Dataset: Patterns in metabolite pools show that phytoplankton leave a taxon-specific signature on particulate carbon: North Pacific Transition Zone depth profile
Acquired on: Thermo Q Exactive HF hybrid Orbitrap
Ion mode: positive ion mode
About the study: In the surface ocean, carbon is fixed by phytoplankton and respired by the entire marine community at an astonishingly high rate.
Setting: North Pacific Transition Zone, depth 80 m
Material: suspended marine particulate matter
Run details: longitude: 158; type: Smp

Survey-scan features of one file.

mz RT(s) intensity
166.086 332 6.9e5
138.055 333 3.1e7
103.956 336 3.9e5
111.056 337 4.2e5
165.008 337 3.8e5
94.066 337 3.1e5
221.897 337 3.0e5
144.982 338 2.2e7
233.915 338 1.7e7
146.980 338 9.8e6
322.847 338 4.4e6
353.936 338 4.0e6
194.886 338 5.2e5
328.842 338 3.8e5
324.846 339 6.0e6
413.778 339 1.3e6
415.776 339 8.1e5
411.780 340 6.7e5
219.899 340 3.1e5
237.911 341 3.3e6
355.934 341 1.8e6
192.888 341 5.3e5
145.985 342 9.9e5
442.869 342 7.4e5
444.867 342 6.7e5
118.123 350 3.6e5
116.144 351 2.0e6
61.040 352 1.3e6
84.064 368 4.7e5
125.082 374 6.2e5
125.071 391 9.1e5
88.076 392 4.6e5
110.072 397 4.9e5
144.102 404 2.6e6
137.046 404 9.3e5
212.139 408 3.4e5
132.102 411 3.9e6
76.076 413 5.7e7
77.080 413 1.9e6
151.144 414 2.1e6
401.125 414 4.0e5
285.144 415 2.7e5
112.051 419 3.0e6
106.087 425 5.6e5
157.097 426 7.8e5
95.061 427 9.2e6
160.097 427 3.5e5
112.087 430 4.6e6
96.064 431 5.5e5
152.071 432 5.1e5
109.076 433 5.6e5
111.056 433 5.1e5
86.097 434 3.2e5
87.094 435 3.5e5
126.066 436 1.4e6
125.082 436 5.5e5
153.077 437 2.1e6
133.099 437 9.9e5
88.076 437 5.0e5
179.005 438 5.1e5
136.051 438 4.6e5
130.159 441 4.6e5
656.253 441 3.2e5
234.077 441 1.1e6
445.166 441 6.1e5
84.064 441 4.5e5
213.123 441 3.7e5
131.118 441 2.8e5
94.046 442 1.1e6
98.072 447 5.1e5
117.756 447 3.5e5
118.418 447 3.2e5
118.086 448 2.9e8
186.124 448 1.7e6
442.869 448 2.8e5
113.091 448 2.7e5
119.083 449 1.1e6
141.066 451 1.4e6
273.148 451 1.1e6
204.123 451 3.6e5
423.183 452 8.8e5
242.150 452 2.8e5
157.097 456 2.6e5
114.559 460 3.3e5
114.559 466 3.5e5
139.143 468 4.8e5
160.097 475 2.8e5
275.091 479 6.2e5
63.064 479 3.0e5
138.055 481 2.2e7
175.108 481 6.4e5
111.056 481 4.5e5
62.061 481 1.0e7
104.071 484 1.6e6
166.064 486 9.6e5
141.051 487 7.5e5
112.051 489 3.6e5
122.081 493 2.8e6
61.040 493 1.5e6
139.050 494 9.4e5
